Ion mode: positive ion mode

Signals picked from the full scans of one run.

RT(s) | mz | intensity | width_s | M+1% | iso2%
60 | 570.184 | 3.1e3 | 4 | 36 | 37
60 | 533.165 | 2.9e3 | 4 | 40 | -
60 | 518.224 | 2.9e3 | 3 | - | -
60 | 387.125 | 2.7e3 | 3 | - | -
60 | 385.094 | 7.9e3 | 5 | - | -
60 | 341.134 | 5.9e3 | 4 | - | -
60 | 339.094 | 4.5e3 | 4 | - | -
60 | 906.231 | 3.2e3 | 4 | 35 | -
60 | 233.043 | 1.1e4 | 6 | - | -
60 | 369.128 | 4.5e3 | 5 | - | -
60 | 87.099 | 4.0e3 | 5 | - | -
61 | 300.006 | 8.2e3 | 6 | - | -
61 | 360.179 | 7.2e3 | 5 | 16 | -
61 | 318.015 | 4.7e3 | 7 | - | -
61 | 251.055 | 3.8e3 | 3 | - | -
61 | 265.113 | 3.6e3 | 4 | - | -
61 | 344.133 | 3.1e3 | 7 | - | -
61 | 198.938 | 1.8e4 | 1 | - | -
61 | 194.153 | 1.2e4 | 61 | - | -
61 | 91.053 | 1.2e4 | 1 | - | -
61 | 280.094 | 7.4e3 | 1 | - | -
61 | 188.058 | 3.6e3 | 2 | - | -
62 | 275.090 | 7.5e3 | 10 | - | -
62 | 327.054 | 3.3e3 | 11 | - | -
62 | 359.043 | 3.2e3 | 11 | 26 | -
62 | 229.087 | 3.8e3 | 5 | - | -
63 | 292.079 | 3.0e3 | 7 | - | -
63 | 129.979 | 3.2e3 | 5 | - | -
64 | 339.075 | 4.2e3 | 5 | - | -
64 | 236.999 | 3.6e3 | 2 | - | -
64 | 339.080 | 3.8e3 | 3 | - | -
64 | 296.093 | 3.3e3 | 3 | - | -
64 | 103.516 | 4.7e3 | 4 | - | -
64 | 252.029 | 2.7e3 | 3 | - | -
65 | 224.033 | 7.2e3 | 4 | - | -
65 | 294.954 | 5.9e3 | 3 | - | -
65 | 229.012 | 5.8e3 | 3 | - | -
65 | 112.522 | 5.2e3 | 3 | - | -
65 | 195.024 | 4.2e3 | 3 | - | -
65 | 206.023 | 4.7e3 | 3 | - | -
